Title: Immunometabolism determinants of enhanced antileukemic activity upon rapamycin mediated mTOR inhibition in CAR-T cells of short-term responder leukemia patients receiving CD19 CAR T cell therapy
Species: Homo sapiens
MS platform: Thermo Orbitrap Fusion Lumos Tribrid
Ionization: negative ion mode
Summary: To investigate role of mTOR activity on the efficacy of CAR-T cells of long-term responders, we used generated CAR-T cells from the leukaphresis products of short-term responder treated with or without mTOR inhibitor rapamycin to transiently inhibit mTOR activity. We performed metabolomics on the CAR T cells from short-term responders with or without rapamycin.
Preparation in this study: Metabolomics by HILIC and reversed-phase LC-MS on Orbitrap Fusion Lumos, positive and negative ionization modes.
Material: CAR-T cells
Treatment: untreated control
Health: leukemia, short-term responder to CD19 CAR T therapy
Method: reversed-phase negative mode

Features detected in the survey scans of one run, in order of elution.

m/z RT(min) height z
225.1497 12.27 3.6e5 -
463.2185 12.27 1.3e5 -
277.0300 12.27 1.2e5 -
193.0999 12.28 1.9e5 -
569.0252 12.28 7.3e4 -
345.2283 12.29 1.4e5 -
303.2178 12.29 1.2e5 -
222.9831 12.29 7.7e4 -
227.1289 12.30 3.0e5 -
173.1183 12.30 3.0e5 -
531.0295 12.30 9.6e4 -
389.0259 12.30 9.6e4 -
279.1256 12.30 9.0e4 -
209.0037 12.31 5.1e5 -
215.0134 12.31 1.3e5 -
137.0020 12.31 1.0e5 -
563.0161 12.31 9.8e4 -
297.0367 12.32 1.5e5 -
285.1706 12.33 2.0e5 -
195.0072 12.33 2.0e5 -
145.0082 12.33 1.9e5 -
373.1866 12.33 1.7e5 -
211.0975 12.33 1.5e5 -
184.9159 12.33 9.1e4 -
190.9937 12.34 3.3e5 -
244.9854 12.34 5.9e5 -
521.2599 12.34 1.3e5 -
257.0225 12.34 1.3e5 -
515.0356 12.34 8.8e4 -
459.0296 12.34 8.4e4 -
185.0031 12.35 3.0e5 -
294.9830 12.35 1.8e5 -
181.0871 12.35 1.3e5 -
503.0361 12.35 1.1e5 -
300.1899 12.35 9.8e4 -
341.1969 12.36 1.6e5 -
419.1925 12.36 1.2e5 -
549.0200 12.36 1.2e5 -
376.9868 12.36 1.1e5 -
509.0260 12.36 9.6e4 -
389.0441 12.36 8.3e4 -
431.2289 12.37 3.2e5 -
487.0036 12.37 9.9e4 -
168.9896 12.38 1.7e5 -
296.9811 12.38 1.1e5 -
127.0012 12.38 1.0e5 -
493.2655 12.38 9.0e4 -
419.0345 12.38 8.6e4 -
179.0714 12.39 1.4e5 -
269.1393 12.39 1.1e5 -
194.9243 12.39 9.7e4 -
301.1658 12.39 9.4e4 -
523.0029 12.39 8.5e4 -
519.0099 12.41 1.0e5 -
174.9988 12.42 4.6e5 -
447.2237 12.42 1.6e5 -
343.2126 12.42 1.6e5 -
166.0510 12.42 1.5e5 -
477.2343 12.42 1.1e5 -
529.0135 12.42 1.0e5 -
279.1264 12.42 9.2e4 -
248.9983 12.43 4.4e5 -
283.0206 12.43 3.0e5 -
241.1446 12.43 2.8e5 -
583.0233 12.43 1.1e5 -
309.0368 12.43 9.2e4 -
254.1761 12.44 4.6e5 -
253.0104 12.44 3.6e5 -
251.1267 12.44 2.5e5 -
415.2339 12.44 1.4e5 -
551.0165 12.44 1.1e5 -
581.0264 12.44 1.1e5 -
421.0324 12.44 1.0e5 -
211.1339 12.44 1.0e5 -
266.9895 12.45 3.7e5 -
317.1971 12.45 1.0e5 -
467.0354 12.45 9.0e4 -
208.0614 12.46 2.5e5 -
179.0126 12.46 2.2e5 -
371.2065 12.46 1.2e5 -
503.0357 12.46 1.0e5 -
142.9926 12.47 2.3e5 -
279.0259 12.47 1.7e5 -
373.0321 12.47 1.3e5 -
402.9844 12.47 1.1e5 -
287.0323 12.48 4.4e5 -
393.1530 12.48 1.8e5 -
509.2597 12.48 1.1e5 -
301.0112 12.49 6.6e5 -
233.0042 12.49 3.2e5 -
211.0975 12.49 2.5e5 -
234.9835 12.49 2.4e5 -
267.0259 12.49 2.0e5 -
274.9760 12.49 1.6e5 -
317.0430 12.49 1.5e5 -
553.0326 12.49 1.4e5 -
613.0325 12.49 1.3e5 -
407.1923 12.49 1.3e5 -
525.0002 12.49 1.0e5 -
243.0250 12.49 9.5e4 -
327.2178 12.50 5.0e5 1
198.9824 12.50 2.5e5 -
557.0065 12.50 1.4e5 -
579.3016 12.50 1.0e5 -
265.0103 12.51 5.5e5 -
231.1422 12.51 1.9e5 -
237.1131 12.51 1.3e5 -
500.2781 12.51 1.3e5 -
461.2394 12.51 1.1e5 -
301.1657 12.51 1.1e5 -
271.1913 12.52 3.0e5 -
569.0246 12.52 1.1e5 -
161.0026 12.52 1.0e5 -
287.1864 12.53 1.2e5 -
130.9926 12.53 4.0e5 -
118.9268 12.53 1.6e5 -
309.1716 12.53 1.2e5 -
525.0390 12.53 8.9e4 -
255.0063 12.54 6.1e5 -
581.0260 12.54 1.4e5 -
251.0313 12.54 1.3e5 -
603.0295 12.54 1.2e5 -
555.0291 12.54 9.8e4 -
563.3067 12.54 9.1e4 -
194.9882 12.55 4.4e5 -
405.0389 12.55 1.3e5 -
129.0557 12.55 1.0e5 -
615.0295 12.56 1.2e5 -
359.1710 12.57 2.2e5 -
255.1602 12.57 1.8e5 -
171.0073 12.57 1.4e5 -
224.9793 12.57 1.3e5 -
364.9867 12.57 1.1e5 -
271.0008 12.58 6.1e5 -
197.0031 12.58 6.0e5 -
269.1393 12.58 4.2e5 -
287.2227 12.58 4.2e5 -
212.9972 12.58 4.0e5 -
256.1918 12.58 3.4e5 -
169.0082 12.58 2.8e5 -
239.0138 12.58 1.9e5 -
294.9829 12.58 1.5e5 -
422.9908 12.58 1.1e5 -
533.0258 12.58 1.1e5 -
339.1808 12.58 1.0e5 -
283.0573 12.58 1.0e5 -
311.0133 12.59 6.3e5 -
301.0481 12.59 2.4e5 -
213.1495 12.59 2.4e5 -
286.9761 12.59 1.6e5 -
231.0250 12.59 1.4e5 -
493.2651 12.59 1.3e5 -
387.2024 12.60 1.2e5 -
340.0116 12.61 1.2e5 -
244.1635 12.62 1.2e5 -
355.2118 12.62 1.0e5 -
315.0273 12.63 4.3e5 -
199.1340 12.63 3.7e5 -
284.9802 12.63 3.2e5 -
221.0819 12.63 2.5e5 -
441.0570 12.63 1.2e5 -
405.0387 12.63 1.1e5 -
222.9828 12.63 1.0e5 -
154.9926 12.64 3.6e5 -
260.9796 12.64 2.7e5 -
211.0187 12.64 2.5e5 -
207.0052 12.65 4.3e5 -
377.0439 12.65 1.8e5 -
257.1757 12.65 1.6e5 -
473.2772 12.65 1.3e5 -
553.0325 12.65 1.2e5 -
563.3065 12.65 1.2e5 -
551.0167 12.65 1.1e5 -
437.0449 12.65 1.0e5 -
181.0083 12.65 1.4e5 -
631.0232 12.65 1.1e5 -
285.0165 12.67 4.5e5 -
173.1183 12.67 2.7e5 -
489.2704 12.67 1.6e5 -
199.0976 12.67 1.2e5 -
327.1810 12.67 1.2e5 -
129.0558 12.67 1.2e5 -
531.0289 12.67 9.9e4 -
251.0925 12.69 6.0e5 -
457.2443 12.69 1.2e5 -
227.1289 12.70 6.1e5 -
248.9792 12.70 3.3e5 -
315.1813 12.70 2.6e5 -
259.0193 12.70 1.8e5 -
183.1391 12.70 1.5e5 -
326.1876 12.70 1.3e5 -
178.9933 12.71 4.2e5 -
249.0156 12.71 3.5e5 -
237.0157 12.71 2.4e5 -
217.0093 12.71 2.4e5 -
272.9798 12.71 1.3e5 -
223.0283 12.72 2.8e5 -
269.0218 12.73 4.7e5 -
289.0283 12.73 2.9e5 -
307.1558 12.73 1.6e5 -
364.9866 12.73 1.4e5 -
329.1606 12.73 1.4e5 -
487.0419 12.73 1.3e5 -
283.1547 12.73 1.2e5 -
140.9960 12.73 1.2e5 -
343.0196 12.74 5.9e5 -
292.9863 12.74 5.1e5 -
325.2021 12.74 4.0e5 -
335.0334 12.74 3.7e5 -
269.1757 12.74 2.6e5 -
248.0800 12.74 1.9e5 -
201.0145 12.74 1.7e5 -
131.0350 12.74 1.4e5 -
341.0426 12.74 1.4e5 -
569.0246 12.74 1.3e5 -
345.1554 12.74 1.2e5 -
319.0387 12.75 5.6e5 -
473.2391 12.75 1.5e5 -
441.0566 12.75 1.4e5 -
162.9988 12.76 2.5e5 -
243.0250 12.76 1.6e5 -
194.9243 12.76 1.4e5 -
477.2704 12.76 1.3e5 -
489.2702 12.76 1.3e5 -
525.0189 12.78 1.5e5 -
415.2338 12.78 1.4e5 -
358.0023 12.78 1.2e5 -
299.0325 12.79 2.0e5 -
505.2653 12.79 1.6e5 -
543.0094 12.79 1.4e5 -
275.0129 12.80 3.7e5 -
255.1601 12.80 3.0e5 -
325.0290 12.80 2.5e5 -
166.9931 12.80 2.4e5 -
187.1340 12.80 2.1e5 -
571.0227 12.80 1.6e5 -
233.0209 12.80 1.2e5 -
331.2491 12.81 4.4e5 -
353.1955 12.81 2.3e5 -
331.0388 12.81 2.1e5 -
287.1864 12.81 1.5e5 -
329.0430 12.82 1.6e5 -
311.0326 12.82 1.5e5 -
349.0491 12.83 1.7e5 -
635.0358 12.83 1.5e5 -
549.0194 12.83 1.3e5 -
447.2236 12.83 1.2e5 -
236.9792 12.84 6.5e5 -
297.0473 12.84 4.6e5 -
252.9742 12.84 1.5e5 -
333.1555 12.84 1.3e5 -
310.9953 12.85 4.7e5 -
282.9818 12.85 4.2e5 -
277.0100 12.85 4.2e5 -
213.0145 12.85 2.3e5 -
537.0390 12.85 1.4e5 -
162.9825 12.86 1.4e5 -
480.9934 12.86 1.4e5 -
313.2023 12.86 1.3e5 -
171.0072 12.86 1.3e5 -
235.0000 12.87 4.5e5 -
326.1877 12.87 1.4e5 -
551.0350 12.87 1.3e5 -
297.0168 12.88 4.0e5 -
347.0333 12.88 3.8e5 -
409.0504 12.88 1.7e5 -
447.0474 12.88 1.4e5 -
512.9998 12.88 1.4e5 -
364.9870 12.88 1.4e5 -
179.0125 12.88 1.2e5 -
209.1546 12.89 6.6e5 -
261.0156 12.89 4.5e5 -
383.9821 12.89 2.2e5 -
333.0544 12.89 2.0e5 -
299.1500 12.89 1.6e5 -
279.1597 12.89 1.6e5 -
239.0597 12.90 2.8e5 -
223.0284 12.90 2.2e5 -
317.0230 12.91 5.1e5 -
294.9825 12.91 4.9e5 -
301.0284 12.91 2.7e5 -
361.0492 12.91 1.4e5 -
388.9873 12.91 1.4e5 -
230.9883 12.92 5.7e5 -
191.1078 12.92 4.8e5 -
270.2074 12.92 2.9e5 -
275.0313 12.92 1.3e5 -
288.9916 12.93 5.4e5 -
252.9907 12.93 5.3e5 -
311.1864 12.95 2.4e5 -
448.3070 12.95 2.0e5 -
549.0192 12.95 1.5e5 -
299.0129 12.96 5.6e5 -
281.0219 12.96 2.6e5 -
286.9760 12.96 1.5e5 -
431.2284 12.96 1.5e5 -
229.1445 12.96 1.3e5 -
391.1974 12.96 1.3e5 -
142.9926 12.96 1.2e5 -
296.9794 12.97 5.0e5 -
502.9968 12.97 1.5e5 -
239.9030 12.97 1.3e5 -
219.0051 12.98 4.3e5 -
427.0401 12.98 3.1e5 -
227.0122 12.98 2.4e5 -
343.0387 12.98 1.7e5 -
577.0317 12.98 1.7e5 -
441.0566 12.98 1.5e5 -
319.0191 12.99 6.3e5 -
309.0169 12.99 3.7e5 -
198.9989 12.99 3.0e5 -
411.2390 13.00 5.6e5 -
342.9831 13.00 5.2e5 -
399.2370 13.00 3.6e5 -
236.0962 13.00 1.9e5 -
310.9772 13.00 1.9e5 -
375.0260 13.01 4.5e5 -
324.0170 13.01 1.9e5 -
565.0320 13.01 1.4e5 -
293.0040 13.03 4.6e5 -
263.1287 13.03 1.8e5 -
213.1495 13.03 1.6e5 -
157.0507 13.03 1.5e5 -
242.1762 13.03 1.3e5 -
245.0209 13.04 1.8e5 -
525.0001 13.04 1.6e5 -
295.0011 13.06 6.1e5 -
351.0448 13.06 4.1e5 -
448.1378 13.06 2.4e5 -
323.0326 13.06 1.7e5 -
245.0030 13.07 6.1e5 -
313.0108 13.07 5.9e5 -
339.0256 13.07 3.9e5 -
287.2227 13.07 2.5e5 -
321.0351 13.07 1.9e5 -
512.9992 13.07 1.6e5 -
327.0075 13.08 5.6e5 -
329.0231 13.08 3.5e5 -
356.9794 13.08 1.9e5 -
551.0347 13.08 1.7e5 -
224.9960 13.09 6.6e5 -
407.0331 13.09 3.6e5 -
363.0449 13.09 2.3e5 -
248.9604 13.09 1.5e5 -
367.0394 13.10 3.3e5 -
293.0222 13.10 2.9e5 -
447.0467 13.10 1.6e5 -
200.9977 13.10 1.6e5 -
437.0435 13.10 1.4e5 -
341.0231 13.11 3.6e5 -
286.2104 13.11 1.9e5 -
412.9874 13.11 1.5e5 -
325.1659 13.11 1.4e5 -
349.0293 13.12 4.1e5 -
379.0393 13.12 3.2e5 -
519.0479 13.12 1.7e5 -
328.9860 13.13 3.5e5 -
220.1468 13.14 5.9e5 -
361.0294 13.14 3.6e5 -
251.1288 13.15 6.2e5 -
298.9761 13.15 3.4e5 -
491.0533 13.15 2.6e5 -
399.0458 13.15 2.5e5 -
187.1340 13.15 2.3e5 -
194.9243 13.15 1.4e5 -
251.0116 13.16 3.6e5 -
411.0461 13.16 2.9e5 -
269.1757 13.16 2.1e5 -
241.1445 13.17 3.6e5 -
313.0290 13.17 1.8e5 -
425.0239 13.19 6.6e5 -
271.1913 13.19 2.5e5 -
537.0385 13.19 2.1e5 -
356.0231 13.19 2.0e5 -
327.0259 13.20 3.3e5 -
325.2021 13.20 2.9e5 -
425.0427 13.20 1.8e5 -
559.0213 13.20 1.8e5 -
367.0196 13.21 6.6e5 -
397.0300 13.21 6.5e5 -
347.0137 13.21 5.8e5 -
295.0198 13.21 2.9e5 -
287.2227 13.21 2.2e5 -
435.0461 13.21 1.7e5 -
374.0136 13.21 1.6e5 -
312.9919 13.22 6.3e5 -
445.0309 13.22 5.2e5 -
231.0052 13.22 5.2e5 -
417.0366 13.22 4.2e5 -
383.0510 13.22 3.1e5 -
421.0490 13.22 2.3e5 -
557.0448 13.22 2.1e5 -
345.0353 13.22 1.9e5 -
597.0185 13.22 1.8e5 -
581.0057 13.22 1.5e5 -
609.0382 13.22 1.5e5 -
381.0352 13.23 4.2e5 -
263.0123 13.23 3.6e5 -
366.9832 13.23 3.4e5 -
529.0503 13.23 1.5e5 -
